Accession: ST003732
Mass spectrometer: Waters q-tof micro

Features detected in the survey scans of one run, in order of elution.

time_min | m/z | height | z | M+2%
4.62 | 788.491 | 1.7e3 | - | -
4.62 | 724.963 | 1.4e3 | - | -
4.62 | 704.559 | 5.6e3 | 1 | -
4.62 | 762.479 | 3.1e3 | 1 | -
4.62 | 628.535 | 2.0e3 | - | -
4.62 | 648.490 | 1.7e3 | - | -
4.63 | 362.274 | 2.9e3 | - | -
4.63 | 912.647 | 2.3e3 | 1 | 30
4.63 | 717.520 | 2.9e3 | - | -
4.63 | 678.507 | 2.3e3 | 1 | -
4.63 | 845.592 | 1.9e3 | - | -
4.63 | 815.551 | 1.9e3 | - | -
4.63 | 639.533 | 1.6e3 | - | -
4.63 | 757.526 | 1.5e3 | - | -
4.63 | 707.521 | 1.5e3 | - | -
4.63 | 849.637 | 1.5e3 | - | -
4.64 | 390.278 | 4.7e3 | - | -
4.64 | 790.534 | 2.9e3 | - | -
4.64 | 874.588 | 2.1e3 | - | -
4.64 | 858.599 | 1.2e4 | 1 | -
4.64 | 613.518 | 4.2e3 | - | -
4.64 | 665.460 | 3.1e3 | - | -
4.64 | 874.567 | 2.7e3 | 1 | -
4.64 | 705.590 | 2.7e3 | - | -
4.65 | 563.503 | 4.6e3 | 1 | -
4.65 | 809.596 | 2.3e3 | - | -
4.65 | 738.545 | 1.4e3 | - | -
4.65 | 764.612 | 4.4e3 | 1 | -
4.65 | 716.514 | 3.9e3 | - | -
4.65 | 849.562 | 2.1e3 | - | -
4.65 | 808.620 | 4.3e3 | - | -
4.65 | 696.496 | 3.4e3 | 1 | -
4.65 | 822.534 | 2.1e3 | - | -
4.65 | 722.510 | 1.7e3 | 1 | -
4.65 | 434.267 | 1.4e3 | - | -
4.66 | 815.567 | 3.4e3 | - | -
4.66 | 783.555 | 3.1e3 | - | -
4.66 | 533.491 | 1.8e3 | - | -
4.66 | 886.631 | 5.4e3 | 1 | 25
4.66 | 822.605 | 4.4e3 | - | -
4.66 | 848.555 | 3.9e3 | - | -
4.66 | 791.545 | 1.9e3 | - | -
4.67 | 589.519 | 4.1e3 | - | -
4.67 | 900.571 | 1.4e3 | 1 | -
4.68 | 311.258 | 3.8e3 | - | -
4.68 | 844.593 | 1.8e3 | - | -
4.68 | 885.615 | 1.5e3 | - | -
4.68 | 522.523 | 2.0e3 | 1 | -
4.68 | 338.341 | 1.6e3 | - | -
4.68 | 547.470 | 1.5e3 | - | -
4.69 | 887.628 | 2.2e3 | - | -
4.69 | 802.563 | 2.2e3 | - | -
4.69 | 579.535 | 2.2e3 | 1 | -
4.69 | 582.511 | 2.1e3 | - | -
4.69 | 149.023 | 2.1e3 | - | -
4.69 | 721.505 | 1.8e3 | - | -
4.69 | 874.558 | 1.5e3 | 1 | -
4.69 | 908.623 | 1.4e3 | - | -
4.69 | 790.553 | 6.1e3 | - | -
4.69 | 779.578 | 6.0e3 | - | -
4.69 | 788.546 | 5.0e3 | 1 | -
4.69 | 838.550 | 4.3e3 | 1 | -
4.69 | 816.576 | 4.0e3 | - | -
4.69 | 809.626 | 3.1e3 | - | -
4.69 | 884.613 | 2.7e3 | - | -
4.69 | 850.561 | 2.6e3 | - | -
4.69 | 716.550 | 8.6e3 | 1 | -
4.69 | 708.513 | 3.5e3 | 1 | -
4.69 | 850.545 | 2.1e3 | - | -
4.69 | 583.509 | 1.8e3 | - | -
4.69 | 801.618 | 1.7e3 | - | -
4.70 | 846.634 | 7.1e3 | 1 | 61
4.70 | 760.505 | 1.6e3 | - | -
4.70 | 705.600 | 1.5e3 | - | -
4.70 | 685.443 | 1.5e3 | 1 | -
4.70 | 796.609 | 8.3e3 | - | -
4.70 | 840.572 | 5.5e3 | - | -
4.70 | 774.533 | 5.5e3 | 1 | -
4.70 | 611.541 | 4.1e3 | 1 | -
4.70 | 891.596 | 2.1e3 | 1 | -
4.71 | 798.530 | 4.0e3 | 1 | -
4.71 | 887.565 | 3.7e3 | 1 | -
4.71 | 842.608 | 3.1e3 | 1 | -
4.71 | 655.564 | 2.4e3 | - | -
4.71 | 731.609 | 2.4e3 | - | -
4.71 | 860.605 | 2.2e3 | - | -
4.71 | 630.562 | 1.5e3 | - | -
4.71 | 806.601 | 8.5e3 | 1 | -
4.71 | 643.567 | 5.2e3 | 1 | -
4.71 | 748.526 | 4.7e3 | 1 | -
4.71 | 830.503 | 3.2e3 | 1 | -
4.71 | 903.590 | 2.5e3 | - | -
4.71 | 632.569 | 2.1e3 | - | -
4.71 | 677.542 | 1.5e3 | - | -
4.71 | 882.608 | 6.8e3 | 1 | -
4.71 | 585.524 | 3.4e3 | 1 | -
4.71 | 702.539 | 3.0e3 | 1 | -
4.71 | 703.567 | 1.6e3 | - | -
4.72 | 732.590 | 6.0e3 | - | -
4.72 | 841.577 | 2.9e3 | - | -
